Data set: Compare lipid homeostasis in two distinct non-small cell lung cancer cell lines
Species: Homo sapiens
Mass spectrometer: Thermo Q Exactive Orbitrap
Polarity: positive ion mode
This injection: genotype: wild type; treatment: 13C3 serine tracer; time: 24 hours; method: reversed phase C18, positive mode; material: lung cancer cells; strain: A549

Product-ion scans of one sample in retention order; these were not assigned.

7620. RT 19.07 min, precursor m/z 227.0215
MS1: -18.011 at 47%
64.9361 [890]
102.9089 [921]
109.1013 [1000]
153.8728 [987]
155.0192 [988]

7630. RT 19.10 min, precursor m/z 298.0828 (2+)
73.0466 [17]
91.0572 [23]
226.0427 [17]
266.0193 [13]
267.9986 [31]
282.0508 [98]
283.0297 [15]
284.0303 [178]
300.0616 [1000]

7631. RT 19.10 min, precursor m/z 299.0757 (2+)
73.0467 [24]
88.9697 [11]
91.0571 [23]
92.7265 [11]
108.5277 [11]
211.9692 [10]
227.0397 [21]
252.3254 [11]
267.0178 [20]
268.9954 [39]
272.6060 [12]
283.0473 [107]
285.0275 [175]
301.0588 [1000]

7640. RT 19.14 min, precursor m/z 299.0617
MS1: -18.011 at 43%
73.0230 [118]
73.0467 [161]
79.9409 [86]
91.0571 [152]
158.9915 [95]
267.0186 [151]
268.9948 [215]
283.0485 [749]
285.0268 [1000]

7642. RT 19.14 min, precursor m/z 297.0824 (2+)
73.0466 [29]
91.0572 [20]
225.0424 [24]
265.0183 [19]
266.9984 [33]
281.0501 [112]
283.0298 [196]
299.0610 [1000]

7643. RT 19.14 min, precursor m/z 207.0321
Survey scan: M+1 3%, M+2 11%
73.0466 [67]
79.9127 [65]
80.9283 [65]
92.0836 [59]
99.8980 [72]
124.1107 [83]
134.1772 [75]
143.9044 [80]
174.1002 [79]
190.9998 [148]
192.9807 [161]
197.1501 [73]
207.0314 [1000]

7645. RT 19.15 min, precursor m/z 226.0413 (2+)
60.3594 [10]
91.0540 [18]
121.2784 [11]
210.0293 [15]
226.0427 [19]
228.0401 [1000]
230.0196 [106]

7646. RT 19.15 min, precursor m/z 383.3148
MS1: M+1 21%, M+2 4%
57.0700 [487]
64.0421 [110]
71.0818 [143]
71.0855 [1000]
81.0697 [388]
85.1010 [613]
95.0852 [429]
109.1009 [148]
155.1426 [434]
383.3194 [663]

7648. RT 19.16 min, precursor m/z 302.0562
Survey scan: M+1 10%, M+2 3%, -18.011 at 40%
51.5062 [576]
60.5270 [829]
64.8254 [681]
78.6784 [772]
91.9980 [894]
109.3346 [912]
121.2795 [768]
140.1045 [774]
174.0436 [1000]

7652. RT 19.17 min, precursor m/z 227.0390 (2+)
57.8614 [32]
60.3164 [38]
69.0060 [36]
72.6311 [35]
111.9117 [44]
135.7245 [41]
209.6500 [47]
211.0263 [50]
227.0391 [69]
229.0367 [1000]
231.0163 [109]
234.2873 [50]

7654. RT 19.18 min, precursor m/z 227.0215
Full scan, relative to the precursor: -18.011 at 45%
124.9600 [978]
216.1063 [1000]

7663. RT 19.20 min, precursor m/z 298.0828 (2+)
73.0466 [16]
91.0572 [23]
226.0427 [18]
266.0190 [16]
267.9987 [34]
282.0509 [105]
283.0309 [16]
284.0302 [192]
300.0616 [1000]

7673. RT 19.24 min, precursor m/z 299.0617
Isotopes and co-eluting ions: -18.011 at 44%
53.9856 [78]
63.9187 [70]
73.0469 [145]
88.8658 [105]
91.0570 [92]
227.0399 [110]
246.2456 [104]
247.2671 [96]
267.0165 [142]
268.9960 [155]
283.0479 [614]
285.0272 [1000]

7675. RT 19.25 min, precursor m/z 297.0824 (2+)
73.0467 [33]
91.0572 [27]
225.0421 [23]
265.0186 [18]
266.9984 [38]
281.0503 [107]
283.0299 [195]
299.0611 [1000]

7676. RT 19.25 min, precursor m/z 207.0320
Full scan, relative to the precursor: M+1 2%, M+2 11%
91.0573 [133]
126.9694 [70]
133.0126 [79]
176.9846 [87]
190.9997 [107]
192.9795 [309]
207.0314 [1000]

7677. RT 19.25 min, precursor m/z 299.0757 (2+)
67.7563 [10]
73.0467 [19]
78.2679 [10]
79.4125 [11]
91.0573 [27]
95.4869 [10]
118.2017 [11]
243.9153 [14]
267.0167 [28]
268.9956 [31]
283.0471 [111]
285.0274 [191]
301.0588 [1000]

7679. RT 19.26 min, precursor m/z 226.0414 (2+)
58.0193 [10]
91.0539 [26]
126.2355 [10]
128.1265 [12]
191.1827 [12]
191.7722 [13]
226.0422 [20]
228.0403 [1000]
229.0205 [12]
230.0200 [96]

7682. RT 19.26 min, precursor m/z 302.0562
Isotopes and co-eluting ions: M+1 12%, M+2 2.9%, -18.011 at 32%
80.0102 [705]
106.9544 [836]
139.9924 [838]
143.8851 [1000]
218.0331 [933]

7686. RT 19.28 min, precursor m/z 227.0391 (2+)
61.5485 [41]
72.1789 [38]
74.5297 [37]
109.6008 [48]
121.2803 [47]
131.1517 [44]
138.1898 [39]
140.1759 [52]
157.5452 [43]
178.6733 [51]
227.0384 [72]
229.0365 [1000]
231.0179 [121]

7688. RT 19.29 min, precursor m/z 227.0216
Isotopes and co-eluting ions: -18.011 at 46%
64.9601 [769]
65.2823 [794]
88.5200 [899]
90.3613 [828]
114.5730 [873]
119.2248 [859]
154.1666 [1000]

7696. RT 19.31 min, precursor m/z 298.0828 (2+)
73.0467 [13]
91.0572 [23]
226.0426 [17]
266.0187 [15]
267.9987 [30]
282.0509 [89]
283.0305 [16]
284.0303 [190]
300.0616 [1000]

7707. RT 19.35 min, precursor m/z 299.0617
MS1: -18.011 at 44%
61.9528 [70]
73.0469 [117]
89.0238 [86]
91.0575 [71]
267.0175 [130]
268.9969 [142]
283.0486 [482]
285.0266 [1000]

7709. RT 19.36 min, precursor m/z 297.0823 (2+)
73.0467 [28]
91.0572 [27]
225.0424 [27]
265.0181 [17]
266.9981 [35]
281.0501 [105]
283.0297 [179]
299.0609 [1000]

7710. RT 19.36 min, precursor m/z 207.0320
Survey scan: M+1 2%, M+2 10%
50.7206 [50]
62.5076 [53]
77.4928 [57]
77.6344 [66]
82.3927 [59]
109.7364 [64]
161.3332 [70]
176.9862 [124]
192.9794 [95]
201.5519 [64]
207.0315 [1000]

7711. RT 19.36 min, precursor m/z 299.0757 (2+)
73.0465 [19]
91.0568 [10]
168.1350 [11]
183.7158 [12]
227.0384 [25]
236.2351 [11]
267.0159 [22]
267.8835 [11]
268.9963 [26]
283.0479 [122]
285.0274 [198]
301.0585 [1000]

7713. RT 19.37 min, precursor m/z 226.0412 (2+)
77.6008 [11]
91.0538 [23]
210.0300 [15]
226.0417 [22]
228.0400 [1000]
229.0191 [13]
230.0194 [124]

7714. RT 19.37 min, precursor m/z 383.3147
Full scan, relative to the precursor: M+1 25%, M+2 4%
51.0434 [118]
57.0700 [853]
67.0542 [128]
71.0853 [1000]
81.0696 [740]
85.1011 [686]
95.0853 [830]
127.9057 [188]
137.1324 [160]
155.1430 [770]
201.0591 [142]
348.0685 [159]

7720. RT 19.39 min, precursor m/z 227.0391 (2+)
53.7898 [36]
54.7439 [29]
56.7146 [33]
60.2190 [30]
77.9353 [35]
101.5250 [34]
108.5554 [33]
115.7946 [40]
144.3181 [41]
221.8607 [43]
229.0359 [1000]
231.0169 [117]

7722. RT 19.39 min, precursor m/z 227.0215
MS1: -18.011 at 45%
56.0453 [787]
57.4376 [821]
63.3597 [790]
63.7110 [818]
77.6438 [868]
80.7409 [797]
104.6806 [1000]
134.7435 [966]

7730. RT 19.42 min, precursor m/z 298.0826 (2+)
73.0466 [17]
91.0572 [20]
226.0428 [18]
266.0200 [13]
267.9986 [28]
282.0505 [90]
283.0290 [16]
284.0302 [185]
300.0614 [1000]
